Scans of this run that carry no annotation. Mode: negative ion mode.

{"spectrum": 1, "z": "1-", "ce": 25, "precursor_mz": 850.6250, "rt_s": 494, "peaks": [[112.984, 999], [255.232, 51], [327.232, 62], [722.616, 96], [790.536, 30]]}

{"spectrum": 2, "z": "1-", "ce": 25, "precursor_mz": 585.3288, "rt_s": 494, "peaks": [[159.084, 999]]}

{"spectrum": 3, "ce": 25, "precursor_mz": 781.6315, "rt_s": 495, "peaks": [[78.957, 65], [168.042, 183], [721.610, 999]]}

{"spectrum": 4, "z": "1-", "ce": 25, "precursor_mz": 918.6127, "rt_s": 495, "peaks": [[112.984, 999], [180.972, 74], [722.617, 103]]}

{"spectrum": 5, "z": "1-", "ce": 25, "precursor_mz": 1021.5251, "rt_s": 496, "peaks": [[80.958, 83], [150.120, 79], [152.995, 103], [241.012, 246], [283.265, 203], [303.234, 271], [335.072, 85], [361.097, 78], [412.418, 75], [419.255, 168], [581.311, 198], [848.485, 77], [854.927, 79], [885.550, 999]]}

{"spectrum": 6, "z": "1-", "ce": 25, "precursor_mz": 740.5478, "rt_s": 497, "peaks": [[98.929, 50], [101.959, 44], [144.848, 44], [227.201, 353], [241.217, 389], [255.233, 409], [288.293, 999], [690.512, 281], [740.546, 596]]}

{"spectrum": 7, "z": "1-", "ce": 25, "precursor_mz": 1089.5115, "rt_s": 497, "peaks": [[77.088, 206], [105.008, 159], [330.983, 246], [398.966, 208], [419.260, 223], [664.673, 196], [819.857, 181], [885.551, 999]]}

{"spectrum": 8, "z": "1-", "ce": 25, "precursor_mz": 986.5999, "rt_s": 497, "peaks": [[110.143, 43], [112.984, 999], [158.881, 38], [180.972, 91], [248.961, 49], [561.334, 34], [579.873, 37], [579.982, 83], [580.061, 64], [664.057, 38], [883.741, 42]]}

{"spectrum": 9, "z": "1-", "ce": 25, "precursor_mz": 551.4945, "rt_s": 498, "peaks": [[78.254, 182], [84.788, 166], [97.474, 376], [97.481, 999], [312.843, 190], [419.377, 187]]}

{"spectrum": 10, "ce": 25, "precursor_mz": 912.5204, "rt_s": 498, "peaks": [[78.957, 33], [112.984, 999], [152.995, 86], [174.956, 119], [180.973, 64], [223.001, 71], [241.011, 259], [242.016, 41], [283.265, 177], [284.267, 93], [329.249, 109], [330.252, 118], [419.259, 70], [420.260, 62], [582.313, 56]]}

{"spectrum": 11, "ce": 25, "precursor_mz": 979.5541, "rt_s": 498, "peaks": [[202.934, 96], [226.906, 91], [241.012, 224], [283.264, 131], [329.249, 187], [348.049, 95], [372.891, 86], [419.257, 106], [560.269, 106], [581.301, 125], [665.000, 99], [673.338, 93], [911.568, 999]]}

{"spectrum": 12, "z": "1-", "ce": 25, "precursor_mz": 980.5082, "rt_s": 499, "peaks": [[112.984, 999], [174.955, 117], [180.972, 74], [912.559, 62]]}

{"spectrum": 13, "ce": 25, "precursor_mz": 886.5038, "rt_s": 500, "peaks": [[78.957, 57], [112.984, 999], [152.995, 200], [153.006, 60], [194.952, 52], [223.001, 83], [241.012, 494], [242.015, 92], [252.183, 58], [259.021, 113], [283.265, 340], [284.267, 240], [297.039, 134], [303.234, 351], [304.236, 245], [419.257, 211], [420.259, 102], [581.315, 129], [582.314, 77]]}

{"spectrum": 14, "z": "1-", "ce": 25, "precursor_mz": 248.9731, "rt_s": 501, "peaks": [[112.984, 9], [248.973, 999]]}

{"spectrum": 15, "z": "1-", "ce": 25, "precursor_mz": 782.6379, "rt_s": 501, "peaks": [[78.958, 46], [168.042, 175], [722.617, 999]]}

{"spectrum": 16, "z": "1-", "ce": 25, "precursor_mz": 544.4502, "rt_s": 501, "peaks": [[82.540, 238], [97.474, 536], [97.480, 999], [162.201, 284], [193.492, 223], [221.380, 290], [273.948, 275], [279.166, 291]]}

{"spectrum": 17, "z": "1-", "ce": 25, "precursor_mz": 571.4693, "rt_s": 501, "peaks": [[88.892, 921], [104.955, 942], [143.140, 873], [512.458, 999]]}

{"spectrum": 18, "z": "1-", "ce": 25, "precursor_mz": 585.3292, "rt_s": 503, "peaks": [[97.474, 249], [97.481, 290], [114.814, 81], [153.539, 98], [159.084, 999], [268.411, 91], [462.462, 97]]}

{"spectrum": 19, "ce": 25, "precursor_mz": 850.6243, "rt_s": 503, "peaks": [[77.012, 53], [112.984, 999], [123.010, 44], [255.232, 128], [304.960, 44], [311.849, 52], [327.233, 187], [393.227, 41], [722.617, 103], [782.487, 122], [784.092, 47], [790.538, 101], [811.666, 50]]}

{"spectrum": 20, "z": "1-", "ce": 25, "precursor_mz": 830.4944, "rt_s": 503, "peaks": [[229.197, 134], [244.030, 134], [255.233, 608], [283.243, 286], [293.796, 120], [327.233, 999], [762.507, 686]]}

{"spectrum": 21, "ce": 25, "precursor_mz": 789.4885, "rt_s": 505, "peaks": [[140.011, 137], [255.234, 137], [257.227, 163], [258.231, 195], [281.248, 999], [282.252, 637], [283.243, 448], [284.246, 362], [301.217, 988], [302.221, 920], [327.233, 819], [328.237, 667], [366.057, 66], [381.129, 76], [418.274, 90], [419.280, 79], [436.285, 201], [437.287, 258], [478.291, 113], [479.298, 123], [549.366, 65], [721.500, 865]]}

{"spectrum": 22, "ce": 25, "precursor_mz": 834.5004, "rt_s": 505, "peaks": [[78.957, 79], [102.955, 999], [114.924, 68], [130.078, 75], [152.994, 170], [283.265, 398], [301.216, 94], [309.717, 73], [351.708, 80], [419.258, 245], [488.674, 70], [592.107, 81], [747.491, 205]]}

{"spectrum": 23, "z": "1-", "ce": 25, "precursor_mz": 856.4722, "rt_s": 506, "peaks": [[80.056, 51], [110.124, 36], [112.984, 71], [118.852, 37], [140.010, 40], [257.227, 196], [281.249, 365], [283.243, 228], [301.218, 999], [327.233, 489], [418.275, 74], [436.282, 251], [597.563, 49], [720.498, 838], [788.526, 285]]}

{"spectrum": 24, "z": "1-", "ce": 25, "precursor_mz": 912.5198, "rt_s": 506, "peaks": [[112.984, 999], [180.973, 57]]}

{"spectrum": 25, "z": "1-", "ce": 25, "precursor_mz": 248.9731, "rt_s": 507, "peaks": [[248.919, 6], [248.973, 999], [249.016, 6], [249.027, 7]]}

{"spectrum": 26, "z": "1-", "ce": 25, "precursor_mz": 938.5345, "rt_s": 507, "peaks": [[112.984, 999], [147.871, 31], [180.973, 62], [200.204, 31], [254.941, 32], [400.917, 34]]}

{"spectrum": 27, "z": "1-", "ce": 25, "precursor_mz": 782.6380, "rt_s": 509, "peaks": [[78.957, 49], [80.915, 31], [83.024, 85], [168.042, 171], [722.617, 999]]}

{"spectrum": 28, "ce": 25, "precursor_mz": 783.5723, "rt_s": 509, "peaks": [[83.023, 127], [84.008, 291], [86.969, 37], [89.022, 82], [101.023, 123], [113.023, 58], [119.034, 72], [168.042, 216], [207.114, 36], [274.277, 104], [320.206, 35], [420.742, 35], [483.728, 39], [502.237, 36], [536.504, 245], [698.557, 138], [722.614, 76], [723.621, 999]]}

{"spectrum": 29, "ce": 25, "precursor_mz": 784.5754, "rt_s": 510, "peaks": [[83.023, 184], [84.007, 537], [85.002, 496], [89.023, 236], [101.023, 248], [168.043, 133], [394.234, 124], [537.509, 403], [699.560, 344], [716.158, 127], [724.622, 999]]}

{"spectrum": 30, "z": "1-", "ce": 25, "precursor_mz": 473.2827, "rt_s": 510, "peaks": [[78.989, 43], [242.100, 39], [469.852, 37], [473.281, 999]]}

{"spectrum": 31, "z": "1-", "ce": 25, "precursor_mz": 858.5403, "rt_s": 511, "peaks": [[100.932, 337], [115.919, 999], [158.975, 970]]}

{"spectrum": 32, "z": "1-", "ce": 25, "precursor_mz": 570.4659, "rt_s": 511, "peaks": [[80.976, 859], [270.113, 833], [279.227, 960], [330.764, 904], [489.884, 999]]}

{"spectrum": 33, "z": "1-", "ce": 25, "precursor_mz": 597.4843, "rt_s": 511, "peaks": [[141.075, 676], [152.803, 541], [230.149, 999], [513.238, 647]]}

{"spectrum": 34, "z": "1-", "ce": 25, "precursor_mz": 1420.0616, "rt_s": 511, "peaks": [[83.001, 34], [89.942, 35], [140.011, 35], [257.227, 106], [282.025, 36], [285.965, 39], [301.217, 999], [418.271, 52], [436.283, 165], [469.921, 40], [483.417, 41], [720.497, 550], [925.050, 42], [1271.671, 45], [1321.968, 47]]}

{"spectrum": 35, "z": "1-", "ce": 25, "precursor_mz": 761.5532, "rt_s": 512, "peaks": [[78.104, 334], [78.957, 597], [96.044, 311], [152.994, 384], [255.231, 433], [256.237, 409], [283.265, 523], [420.260, 435], [674.486, 769], [701.559, 999], [748.125, 500]]}

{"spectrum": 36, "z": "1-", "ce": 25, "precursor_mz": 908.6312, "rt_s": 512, "peaks": [[85.028, 52], [89.023, 449], [101.023, 410], [113.023, 242], [117.142, 32], [119.034, 152], [143.034, 203], [161.045, 170], [179.056, 221], [255.234, 46], [536.690, 35], [538.521, 217], [682.559, 169], [700.580, 183], [758.771, 37], [862.626, 999], [862.794, 65]]}

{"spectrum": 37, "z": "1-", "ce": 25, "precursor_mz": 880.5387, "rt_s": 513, "peaks": [[112.984, 999], [146.960, 40], [174.955, 198], [180.972, 84], [181.053, 37], [281.248, 103], [282.253, 85], [329.249, 81], [330.252, 82], [588.761, 37], [820.580, 82]]}

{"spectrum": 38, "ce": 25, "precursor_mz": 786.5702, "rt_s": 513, "peaks": [[78.957, 136], [78.961, 61], [87.007, 664], [108.096, 64], [152.995, 424], [226.121, 47], [277.217, 309], [281.219, 104], [281.248, 999], [283.265, 125], [338.055, 49], [359.310, 69], [417.241, 490], [419.258, 99], [435.251, 214], [699.500, 679]]}

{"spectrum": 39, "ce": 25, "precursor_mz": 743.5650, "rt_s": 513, "peaks": [[107.925, 142], [168.043, 172], [211.974, 139], [253.217, 990], [254.220, 667], [255.233, 503], [256.237, 334], [279.233, 938], [280.235, 576], [281.249, 999], [282.251, 625], [349.099, 141], [465.247, 140], [580.003, 201]]}

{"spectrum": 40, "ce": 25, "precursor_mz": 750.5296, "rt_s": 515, "peaks": [[78.958, 52], [168.042, 181], [227.201, 64], [255.233, 73], [689.560, 53], [690.565, 999]]}

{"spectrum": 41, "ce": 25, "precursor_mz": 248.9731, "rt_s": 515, "peaks": [[112.985, 9], [248.973, 999]]}

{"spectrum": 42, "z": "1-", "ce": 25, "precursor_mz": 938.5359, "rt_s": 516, "peaks": [[112.984, 999], [180.972, 38]]}

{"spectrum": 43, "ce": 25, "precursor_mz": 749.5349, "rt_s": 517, "peaks": [[78.958, 37], [168.042, 184], [255.233, 52], [283.264, 45], [689.560, 999]]}

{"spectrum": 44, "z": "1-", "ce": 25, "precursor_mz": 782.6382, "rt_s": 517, "peaks": [[78.957, 41], [143.004, 34], [145.990, 35], [168.043, 177], [171.975, 38], [230.061, 31], [253.218, 72], [281.250, 38], [579.939, 41], [722.617, 999]]}

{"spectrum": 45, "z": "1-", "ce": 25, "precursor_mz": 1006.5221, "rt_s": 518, "peaks": [[112.984, 999], [180.973, 57], [647.335, 31]]}

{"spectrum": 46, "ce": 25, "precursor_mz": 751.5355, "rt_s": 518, "peaks": [[78.957, 39], [129.059, 30], [168.043, 160], [169.047, 35], [227.201, 98], [228.204, 72], [255.233, 132], [256.237, 89], [579.746, 44], [614.681, 30], [690.559, 57], [691.570, 999], [712.325, 30], [751.531, 31]]}

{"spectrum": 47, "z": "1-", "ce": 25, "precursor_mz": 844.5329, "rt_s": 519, "peaks": [[75.902, 36], [112.984, 999], [223.176, 38], [281.248, 49], [303.234, 43], [318.977, 40], [333.907, 47], [342.699, 47], [473.855, 43], [552.967, 46]]}

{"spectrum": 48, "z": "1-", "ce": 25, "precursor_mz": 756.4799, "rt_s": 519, "peaks": [[134.915, 81], [199.814, 78], [224.157, 77], [227.201, 292], [253.217, 999], [255.233, 397], [281.249, 312], [688.496, 523]]}

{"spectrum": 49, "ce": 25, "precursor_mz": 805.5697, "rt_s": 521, "peaks": [[76.972, 186], [132.923, 200], [187.160, 208], [247.003, 205], [255.235, 264], [256.236, 336], [257.237, 190], [279.233, 693], [280.236, 999], [281.243, 711], [282.252, 440], [331.708, 179], [459.844, 193], [623.979, 221], [745.548, 690]]}

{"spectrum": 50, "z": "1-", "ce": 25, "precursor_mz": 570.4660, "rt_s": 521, "peaks": [[89.200, 233], [97.475, 638], [97.481, 999], [266.978, 265], [285.270, 251], [346.063, 260]]}

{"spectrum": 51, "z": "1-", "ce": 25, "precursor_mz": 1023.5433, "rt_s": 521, "peaks": [[79.109, 95], [102.955, 249], [112.984, 164], [149.978, 101], [222.124, 97], [241.012, 159], [283.265, 167], [285.008, 108], [305.249, 234], [350.290, 112], [362.299, 115], [479.840, 108], [515.794, 115], [552.218, 124], [581.312, 169], [887.563, 999]]}

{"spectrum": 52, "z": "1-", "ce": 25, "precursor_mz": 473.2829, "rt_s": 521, "peaks": [[141.641, 61], [181.235, 57], [473.282, 999]]}

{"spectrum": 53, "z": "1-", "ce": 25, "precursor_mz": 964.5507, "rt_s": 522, "peaks": [[112.984, 999], [180.973, 76]]}

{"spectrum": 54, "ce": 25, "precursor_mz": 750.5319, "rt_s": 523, "peaks": [[78.957, 48], [168.042, 218], [227.201, 285], [255.233, 333], [256.236, 43], [284.267, 41], [301.216, 35], [302.221, 45], [579.750, 35], [689.558, 42], [690.567, 999], [750.535, 75]]}

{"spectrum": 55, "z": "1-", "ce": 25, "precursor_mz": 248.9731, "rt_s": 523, "peaks": [[112.984, 9], [248.973, 999]]}

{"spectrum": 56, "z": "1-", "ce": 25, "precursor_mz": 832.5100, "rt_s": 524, "peaks": [[112.984, 87], [140.011, 60], [255.234, 105], [259.243, 73], [281.249, 402], [303.233, 999], [303.268, 50], [329.249, 261], [478.293, 69], [764.523, 367]]}

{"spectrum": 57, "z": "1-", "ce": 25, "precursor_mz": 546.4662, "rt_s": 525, "peaks": [[77.633, 192], [82.148, 199], [82.217, 172], [97.476, 999], [111.644, 194], [145.666, 205], [224.014, 203], [230.409, 220], [361.714, 217], [468.652, 224]]}

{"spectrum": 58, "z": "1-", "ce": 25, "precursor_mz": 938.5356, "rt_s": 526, "peaks": [[112.984, 999], [120.934, 49], [237.782, 43], [550.371, 54], [669.528, 45], [860.186, 47]]}

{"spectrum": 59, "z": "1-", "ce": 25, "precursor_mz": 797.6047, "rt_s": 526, "peaks": [[241.217, 516], [288.260, 34], [288.293, 999], [466.295, 34], [579.878, 33], [737.584, 334]]}

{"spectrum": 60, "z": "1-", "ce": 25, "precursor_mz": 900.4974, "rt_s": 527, "peaks": [[84.948, 46], [86.902, 35], [112.984, 327], [259.242, 44], [281.249, 312], [303.200, 73], [303.233, 999], [329.250, 56], [478.299, 45], [660.515, 40], [764.523, 563]]}

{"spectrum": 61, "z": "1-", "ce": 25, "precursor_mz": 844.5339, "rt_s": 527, "peaks": [[112.984, 999], [137.988, 67], [281.250, 157], [283.264, 120], [284.269, 101], [418.238, 87], [688.262, 73], [776.553, 106]]}

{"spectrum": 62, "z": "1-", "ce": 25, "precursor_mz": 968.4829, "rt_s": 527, "peaks": [[112.985, 685], [120.833, 116], [151.149, 92], [230.260, 125], [260.844, 102], [281.249, 300], [303.233, 999], [315.264, 123], [329.247, 112], [764.518, 525], [765.369, 152]]}

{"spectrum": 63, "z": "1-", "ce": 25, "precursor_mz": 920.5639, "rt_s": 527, "peaks": [[112.984, 999], [221.206, 56], [550.153, 72], [618.725, 67]]}

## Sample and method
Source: Homo sapiens
Instrument: Thermo Q Exactive Orbitrap
Sample: medium: DMEM with 10% fetal bovine serum; method: negative ion mode; material: renal cancer cells; strain: RCC4; extract: methanol-chloroform lipid extraction; genotype: STBD1 knockdown (shSTBD1)
Project: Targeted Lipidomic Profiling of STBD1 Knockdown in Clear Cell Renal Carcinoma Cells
